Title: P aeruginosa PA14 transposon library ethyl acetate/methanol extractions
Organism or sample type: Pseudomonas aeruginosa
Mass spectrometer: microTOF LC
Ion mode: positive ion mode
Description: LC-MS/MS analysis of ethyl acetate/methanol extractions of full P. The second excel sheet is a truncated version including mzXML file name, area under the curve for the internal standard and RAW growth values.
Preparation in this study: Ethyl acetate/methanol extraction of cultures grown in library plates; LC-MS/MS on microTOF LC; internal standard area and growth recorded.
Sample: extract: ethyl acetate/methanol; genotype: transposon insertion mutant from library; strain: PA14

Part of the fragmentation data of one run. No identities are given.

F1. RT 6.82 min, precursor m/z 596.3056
	83.080:0.837
	176.153:0.512
	281.044:0.535
	295.195:0.791
	312.167:0.744
	339.281:0.349
	497.277:1.000
	499.287:0.442
	525.283:0.535

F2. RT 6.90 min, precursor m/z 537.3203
	151.115:0.828
	197.965:1.000
	233.162:0.800
	234.165:0.914
	246.167:0.600
	329.232:0.714
	333.235:0.572
	534.406:0.486

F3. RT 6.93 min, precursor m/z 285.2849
	97.100:0.153
	122.095:0.131
	147.070:0.144
	162.058:0.185
	174.058:0.131
	175.064:1.000
	176.070:0.216
	186.050:0.662
	198.092:0.135
	200.069:0.135
	201.073:0.140
	202.097:0.261
	214.084:0.153
	271.144:0.090

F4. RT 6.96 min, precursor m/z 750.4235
	90.981:0.048
	286.177:0.041
	315.066:0.058
	330.252:0.040
	368.372:0.059
	397.328:0.043
	401.187:0.039
	404.180:0.046
	441.301:0.070
	522.222:0.041
	693.355:0.086
	694.352:0.093
	696.340:0.093
	709.382:1.000
	710.384:0.354
	711.382:0.355
	712.392:0.055
	750.421:0.039

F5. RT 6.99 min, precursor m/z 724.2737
	279.112:0.041
	319.144:0.030
	333.033:0.041
	359.044:0.078
	361.044:0.031
	401.075:0.042
	415.106:0.054
	417.109:0.030
	433.128:0.033
	493.162:0.032
	627.166:0.053
	667.204:0.108
	668.203:0.031
	669.203:0.055
	683.236:1.000
	684.239:0.265
	685.231:0.555
	686.237:0.098

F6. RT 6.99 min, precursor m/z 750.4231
	226.955:0.062
	272.004:0.052
	288.197:0.064
	289.247:0.064
	311.223:0.060
	326.267:0.056
	328.135:0.067
	393.293:0.069
	394.309:0.067
	486.778:0.064
	653.362:0.081
	667.117:0.058
	693.348:0.121
	695.346:0.058
	709.383:1.000
	710.385:0.447
	711.371:0.364
	712.383:0.146

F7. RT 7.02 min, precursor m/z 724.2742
	226.952:0.024
	241.192:0.021
	333.037:0.027
	335.044:0.022
	359.047:0.045
	415.106:0.056
	433.115:0.027
	493.161:0.032
	549.221:0.030
	629.172:0.021
	667.201:0.110
	668.198:0.065
	669.196:0.073
	683.235:1.000
	684.238:0.303
	685.230:0.342
	686.232:0.094
	722.375:0.032

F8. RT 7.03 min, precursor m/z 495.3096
	158.972:1.000
	250.113:0.588
	335.099:0.794
	357.190:0.559
	451.307:0.617
	453.384:0.764
	493.370:0.735

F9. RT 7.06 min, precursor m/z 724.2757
	242.193:0.024
	333.034:0.041
	335.029:0.030
	359.046:0.039
	361.054:0.025
	399.075:0.059
	415.111:0.089
	493.145:0.024
	549.220:0.025
	627.174:0.031
	629.171:0.022
	667.200:0.113
	668.201:0.045
	669.211:0.042
	683.237:1.000
	684.238:0.244
	685.233:0.271
	686.231:0.058

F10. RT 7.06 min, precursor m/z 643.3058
	173.079:1.000
	217.116:0.358
	226.949:0.388
	230.929:0.358
	260.168:0.865
	265.110:0.313
	274.174:0.313
	301.207:0.358
	322.284:0.462
	346.335:0.283
	365.271:0.313
	535.384:0.343
	626.433:0.328
	640.632:0.373
	641.335:0.418

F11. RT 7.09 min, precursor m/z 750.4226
	173.082:0.037
	175.129:0.033
	214.019:0.034
	260.163:0.031
	261.182:0.039
	269.090:0.041
	414.276:0.045
	429.359:0.032
	523.244:0.031
	599.337:0.033
	655.332:0.035
	693.353:0.100
	694.336:0.039
	695.342:0.088
	709.381:1.000
	710.387:0.433
	711.382:0.533
	712.383:0.092

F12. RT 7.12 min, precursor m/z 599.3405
	205.010:0.211
	226.944:0.333
	229.131:0.204
	235.048:0.313
	259.915:0.191
	260.168:1.000
	261.171:0.218
	294.310:0.204
	300.157:0.259
	329.256:0.191
	351.133:0.354
	506.293:0.204
	507.297:0.259
	564.274:0.368
	579.471:0.327
	595.166:0.225

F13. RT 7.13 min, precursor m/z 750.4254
	173.079:0.121
	260.167:0.044
	291.061:0.031
	311.324:0.031
	392.299:0.029
	479.562:0.029
	599.337:0.029
	617.509:0.048
	653.320:0.054
	654.332:0.034
	655.316:0.045
	693.345:0.145
	694.349:0.056
	695.347:0.029
	709.383:1.000
	710.385:0.435
	711.381:0.466
	712.377:0.094

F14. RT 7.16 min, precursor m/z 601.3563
	173.079:0.021
	187.061:0.024
	190.970:0.022
	191.093:0.019
	226.953:0.031
	235.064:0.016
	288.196:0.018
	310.144:0.017
	363.944:0.015
	525.825:0.016
	535.177:0.019
	552.060:0.024
	565.364:0.017
	583.339:0.032
	583.467:0.017
	598.375:0.029
	598.903:0.039
	599.327:1.000

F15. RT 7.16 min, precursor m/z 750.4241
	147.114:0.039
	173.078:0.110
	253.177:0.039
	260.161:0.098
	331.167:0.040
	344.109:0.037
	631.444:0.052
	649.942:0.046
	653.243:0.043
	655.299:0.053
	693.355:0.091
	694.359:0.056
	695.354:0.056
	709.382:1.000
	710.383:0.454
	710.828:0.040
	711.384:0.458
	712.377:0.223

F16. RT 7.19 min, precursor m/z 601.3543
	226.951:0.056
	255.169:0.088
	259.125:0.072
	304.179:0.064
	309.113:0.096
	326.175:0.056
	395.174:0.075
	417.331:0.053
	421.090:0.053
	440.390:0.053
	450.980:0.053
	465.416:0.067
	495.352:0.059
	505.291:0.147
	565.698:0.069
	580.408:0.075
	598.888:0.072
	599.324:1.000

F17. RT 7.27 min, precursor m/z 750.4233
	158.963:0.054
	270.989:0.054
	272.087:0.047
	305.146:0.048
	334.748:0.066
	344.853:0.062
	381.341:0.047
	488.409:0.064
	539.047:0.052
	617.444:0.054
	693.351:0.076
	694.339:0.054
	709.380:1.000
	710.381:0.393
	710.951:0.054
	711.381:0.389
	712.357:0.055
	715.219:0.061

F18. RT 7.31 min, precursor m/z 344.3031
	159.076:0.196
	175.148:0.203
	202.121:0.176
	204.092:0.257
	230.148:0.209
	241.162:0.257
	246.187:0.142
	274.100:0.236
	328.257:1.000
	329.275:0.318
	330.281:0.189
	342.243:0.297

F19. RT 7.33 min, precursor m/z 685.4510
	122.098:0.028
	173.088:0.011
	384.150:0.013
	440.218:0.015
	496.266:0.017
	537.410:0.013
	609.429:0.018
	637.300:0.011
	671.227:0.012
	683.434:0.016
	685.443:1.000

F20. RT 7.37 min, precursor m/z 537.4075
	174.061:0.560
	369.200:0.530
	371.202:0.318
	384.797:0.333
	385.172:0.363
	441.209:0.666
	497.284:1.000
	498.276:0.621

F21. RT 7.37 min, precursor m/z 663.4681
	307.097:0.066
	327.078:0.132
	328.087:0.063
	363.165:0.071
	383.141:0.438
	384.146:0.129
	439.199:1.000
	440.203:0.225
	446.792:0.063
	495.263:0.788
	496.271:0.258
	497.271:0.076
	539.920:0.090
	551.327:0.873
	552.330:0.274
	607.387:0.277
	608.396:0.177
	636.683:0.069

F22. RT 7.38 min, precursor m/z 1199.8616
	537.396:1.000
	538.398:0.314
	539.397:0.073
	540.397:0.011
	685.435:0.161
	686.440:0.055
	687.441:0.016

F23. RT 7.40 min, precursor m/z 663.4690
	252.051:0.051
	307.103:0.042
	327.079:0.090
	383.142:0.379
	384.140:0.043
	439.201:0.645
	440.206:0.106
	441.199:0.032
	495.263:1.000
	496.264:0.402
	497.268:0.053
	551.331:0.588
	552.332:0.148
	573.376:0.035
	607.389:0.289
	608.392:0.073
	642.339:0.039
	663.468:0.057

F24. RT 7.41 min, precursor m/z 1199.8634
	537.394:1.000
	538.395:0.316
	539.397:0.062
	540.397:0.012
	685.429:0.136
	686.440:0.055
	687.436:0.018

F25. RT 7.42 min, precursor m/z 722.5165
	307.108:0.040
	308.248:0.026
	383.134:0.031
	439.198:0.116
	495.266:0.216
	496.265:0.051
	551.323:0.161
	552.322:0.080
	607.389:0.145
	608.382:0.032
	612.421:0.063
	641.096:0.029
	663.437:0.070
	664.432:0.059
	664.547:0.023
	685.430:1.000
	686.447:0.156
	703.444:0.034

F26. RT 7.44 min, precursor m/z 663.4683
	251.048:0.016
	307.102:0.037
	327.082:0.071
	363.180:0.023
	383.143:0.346
	384.145:0.063
	439.204:0.570
	440.212:0.130
	441.216:0.023
	495.268:1.000
	496.268:0.222
	497.282:0.087
	551.329:0.699
	552.332:0.206
	553.330:0.066
	607.394:0.243
	608.398:0.069
	609.414:0.035

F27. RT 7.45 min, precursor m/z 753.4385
	94.065:0.132
	334.272:0.069
	615.506:0.146
	685.438:1.000
	686.440:0.453
	687.455:0.075
	689.304:0.054
	709.393:0.063

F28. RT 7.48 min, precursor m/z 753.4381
	88.110:0.083
	94.064:0.074
	685.436:1.000
	685.682:0.035
	685.877:0.041
	686.435:0.280
	686.613:0.071
	687.443:0.109
	693.063:0.030
	709.384:0.044
	711.401:0.035
	733.058:0.064

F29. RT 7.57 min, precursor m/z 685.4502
	121.104:0.058
	158.969:0.045
	310.910:0.040
	343.094:0.058
	395.236:0.038
	512.943:0.037
	552.340:0.045
	685.441:1.000

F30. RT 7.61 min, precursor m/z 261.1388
	131.079:0.108
	146.055:0.085
	147.077:0.112
	175.065:1.000
	175.166:0.085
	176.070:0.108
	188.072:0.104
	261.137:0.506

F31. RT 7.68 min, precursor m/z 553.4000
	80.894:0.035
	197.975:0.043
	263.200:0.055
	286.178:0.045
	298.350:0.023
	299.352:0.030
	313.181:1.000
	313.675:0.034
	313.762:0.035
	314.036:0.027
	314.187:0.116
	315.175:0.066
	316.190:0.052
	407.482:0.024
	550.618:0.048
	551.652:0.023

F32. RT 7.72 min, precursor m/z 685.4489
	198.981:0.064
	264.271:0.051
	327.974:0.047
	459.851:0.061
	685.444:1.000

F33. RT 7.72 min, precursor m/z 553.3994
	47.969:0.117
	147.092:0.079
	265.963:0.086
	286.185:0.102
	313.182:1.000
	314.181:0.178
	464.249:0.105
	509.383:0.063
	513.535:0.079
	514.373:0.070
	517.341:0.095
	550.622:0.114
	551.430:0.048
	551.614:0.076
	553.393:0.105

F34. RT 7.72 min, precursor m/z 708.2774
	301.018:0.047
	317.042:0.047
	333.052:0.071
	383.087:0.136
	415.108:0.071
	433.122:0.103
	435.118:0.049
	461.076:0.066
	595.147:0.054
	651.204:0.116
	652.212:0.086
	667.241:1.000
	668.247:0.347
	669.236:0.401
	670.237:0.087
	671.229:0.046
	685.254:0.073
	687.254:0.053

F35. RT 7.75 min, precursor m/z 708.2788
	279.115:0.057
	299.028:0.077
	301.023:0.070
	317.038:0.127
	335.057:0.064
	383.083:0.102
	385.080:0.062
	433.117:0.071
	595.140:0.054
	651.206:0.296
	652.204:0.053
	653.209:0.112
	667.241:1.000
	668.248:0.252
	669.236:0.452
	670.235:0.179
	671.221:0.067
	685.253:0.056

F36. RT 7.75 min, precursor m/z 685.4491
	226.956:0.568
	271.207:0.514
	380.895:0.649
	391.922:0.514
	420.280:0.568
	430.905:0.541
	436.960:0.676
	480.289:1.000
	524.863:0.757
	668.239:0.595
	671.803:0.568
	682.585:0.622
	683.418:0.514

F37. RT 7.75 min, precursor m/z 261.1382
	147.073:0.359
	148.067:0.176
	162.065:0.183
	175.060:1.000
	176.068:0.385
	188.071:0.327

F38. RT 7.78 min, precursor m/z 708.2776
	158.964:0.088
	223.055:0.067
	226.948:0.172
	279.115:0.126
	299.027:0.122
	319.031:0.105
	333.069:0.076
	383.086:0.183
	447.031:0.074
	551.318:0.113
	651.207:0.128
	652.240:0.078
	653.214:0.067
	663.453:0.086
	667.238:1.000
	668.253:0.233
	669.235:0.334
	670.226:0.124

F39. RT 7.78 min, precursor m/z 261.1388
	146.057:0.146
	147.072:0.215
	175.063:1.000
	175.993:0.132
	188.073:0.778
	189.072:0.250
	200.106:0.202
	226.150:0.139
	261.138:0.458

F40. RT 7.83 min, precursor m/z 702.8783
	158.967:0.182
	187.061:0.076
	202.965:0.106
	204.193:0.086
	217.106:0.066
	226.949:1.000
	227.949:0.099
	294.923:0.066
	312.281:0.109
	323.269:0.069
	362.931:0.155
	430.908:0.066
	589.299:0.122
	590.311:0.086
	615.363:0.073
	633.521:0.076
	645.384:0.083
	699.406:0.079

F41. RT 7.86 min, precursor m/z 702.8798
	87.036:0.125
	132.983:0.085
	158.964:0.329
	226.950:1.000
	228.957:0.085
	258.150:0.088
	294.938:0.037
	362.915:0.057
	430.908:0.176
	433.302:0.082
	589.363:0.068
	590.314:0.051
	700.450:0.057

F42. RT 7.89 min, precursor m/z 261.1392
	124.017:0.178
	130.066:0.281
	146.064:0.237
	147.067:0.252
	158.056:0.156
	159.060:0.185
	174.044:0.230
	175.061:1.000
	176.085:0.163
	186.051:0.185
	188.071:0.459
	189.080:0.207
	201.079:0.200
	259.154:0.156

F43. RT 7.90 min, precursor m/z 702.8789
	90.979:0.125
	158.965:0.254
	226.949:1.000
	236.982:0.055
	362.919:0.189
	479.099:0.065
	671.385:0.053
	699.470:0.048

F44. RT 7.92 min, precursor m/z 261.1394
	119.071:0.221
	133.056:0.291
	147.068:0.267
	162.065:0.349
	175.065:1.000
	188.069:0.674

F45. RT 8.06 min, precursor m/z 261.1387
	147.066:0.202
	172.078:0.248
	175.062:1.000
	176.086:0.155
	186.061:0.178
	188.075:0.380

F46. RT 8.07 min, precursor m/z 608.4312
	129.994:0.026
	158.965:0.031
	226.946:0.137
	298.922:0.038
	314.223:0.025
	320.069:0.025
	335.073:0.030
	347.298:0.031
	512.207:0.026
	523.229:0.031
	583.469:0.024
	605.491:0.024
	606.472:0.031
	608.423:1.000

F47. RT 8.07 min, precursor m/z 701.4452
	90.975:0.087
	158.963:0.506
	226.950:1.000
	282.148:0.109
	362.934:0.253
	430.913:0.098
	435.908:0.072
	698.717:0.091
	699.475:0.094

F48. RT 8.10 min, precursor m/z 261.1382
	146.069:0.246
	147.068:0.298
	175.069:1.000
	176.061:0.517
	188.067:0.412

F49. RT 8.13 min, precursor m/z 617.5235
	109.079:0.608
	122.101:0.647
	240.964:0.510
	265.961:0.392
	333.071:0.921
	334.073:1.000
	498.363:0.392
	522.221:0.372
	614.145:0.392
	615.590:0.470

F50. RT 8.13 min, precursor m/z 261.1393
	146.057:0.248
	147.060:0.348
	159.068:0.275
	172.074:0.339
	175.069:1.000
	176.060:0.193
	188.056:0.284
	190.160:0.193
	233.171:0.193
	261.140:0.605

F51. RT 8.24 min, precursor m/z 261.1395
	133.053:0.237
	134.059:0.194
	146.065:0.173
	172.870:0.137
	175.059:1.000
	186.095:0.165
	188.074:0.554
	245.128:0.259

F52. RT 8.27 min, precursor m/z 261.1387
	130.081:0.349
	147.073:1.000
	161.053:0.281
	162.060:0.330
	175.064:0.204
	186.061:0.223
	188.071:0.252
	242.153:0.262

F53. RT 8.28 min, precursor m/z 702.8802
	90.975:0.062
	158.962:0.201
	187.070:0.090
	226.953:1.000
	275.189:0.059
	294.934:0.123
	311.291:0.069
	362.918:0.136
	503.443:0.067
	645.374:0.159
	646.387:0.059
	683.617:0.051

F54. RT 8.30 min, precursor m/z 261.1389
	104.045:0.285
	130.067:0.171
	146.060:0.602
	147.061:0.268
	175.065:1.000
	176.064:0.268
	186.053:0.236
	188.070:0.187
	189.082:0.179
	190.083:0.163
	232.104:0.236

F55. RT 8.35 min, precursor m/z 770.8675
	90.975:0.089
	130.161:0.070
	158.969:0.204
	226.951:1.000
	242.928:0.099
	286.167:0.075
	294.941:0.056
	362.932:0.137
	366.907:0.051
	386.176:0.059
	430.909:0.145
	632.545:0.067
	728.548:0.067

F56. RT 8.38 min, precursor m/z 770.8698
	158.965:0.116
	195.008:0.081
	226.953:1.000
	289.171:0.059
	298.084:0.056
	325.070:0.097
	334.155:0.075
	362.926:0.253
	364.930:0.073
	404.923:0.059
	430.912:0.253
	493.424:0.065
	519.269:0.051
	525.446:0.067
	727.513:0.073
	728.493:0.051

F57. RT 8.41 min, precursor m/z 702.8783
	90.971:0.045
	158.971:0.146
	218.923:0.045
	225.854:0.025
	226.951:1.000
	227.954:0.096
	362.932:0.119
	423.303:0.038
	430.922:0.072
	476.357:0.049
	485.429:0.043
	524.190:0.043
	645.397:0.042
	646.373:0.038
	658.601:0.038
	659.501:0.042

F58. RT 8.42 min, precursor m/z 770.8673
	90.977:0.078
	158.967:0.059
	166.156:0.051
	226.951:1.000
	271.101:0.034
	287.170:0.045
	288.197:0.043
	294.937:0.131
	296.941:0.036
	320.091:0.035
	340.171:0.034
	362.928:0.106
	430.910:0.203
	498.915:0.064
	508.361:0.035
	519.255:0.038
	566.912:0.028
	728.489:0.035

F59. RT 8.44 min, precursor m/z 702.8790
	90.972:0.100
	158.963:0.380
	217.097:0.044
	226.951:1.000
	227.949:0.093
	228.957:0.025
	288.197:0.027
	294.949:0.040
	300.156:0.040
	313.284:0.044
	362.316:0.040
	362.927:0.301
	366.893:0.027
	382.875:0.033
	430.913:0.193
	566.865:0.037
	645.358:0.062

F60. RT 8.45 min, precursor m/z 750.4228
	138.126:0.078
	158.967:0.072
	186.121:0.056
	226.945:0.097
	260.162:0.058
	327.061:0.052
	367.883:0.056
	503.202:0.068
	521.210:0.058
	579.363:0.064
	616.502:0.052
	693.353:0.118
	694.340:0.068
	705.495:0.070
	709.382:1.000
	710.395:0.300
	711.380:0.196
	712.386:0.157

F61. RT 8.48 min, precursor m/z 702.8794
	90.979:0.097
	158.965:0.235
	224.198:0.027
	226.952:1.000
	227.960:0.042
	294.936:0.046
	298.844:0.034
	301.207:0.020
	310.718:0.040
	314.301:0.035
	357.143:0.024
	362.929:0.169
	425.865:0.030
	430.913:0.064
	498.904:0.043
	565.138:0.023
	645.365:0.053
	645.579:0.020

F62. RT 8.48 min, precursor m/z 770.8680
	90.978:0.049
	130.962:0.049
	158.963:0.312
	226.950:1.000
	227.955:0.093
	240.095:0.047
	251.143:0.031
	265.193:0.041
	294.938:0.078
	296.936:0.041
	304.179:0.032
	362.931:0.411
	430.917:0.116
	432.918:0.044
	485.401:0.055
	713.621:0.038
	727.498:0.066
	770.866:0.034

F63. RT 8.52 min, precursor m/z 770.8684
	158.964:0.144
	173.079:0.113
	216.928:0.099
	226.951:1.000
	227.946:0.076
	362.932:0.203
	364.964:0.056
	413.278:0.059
	430.911:0.071
	464.908:0.073
	527.011:0.085
	768.425:0.054
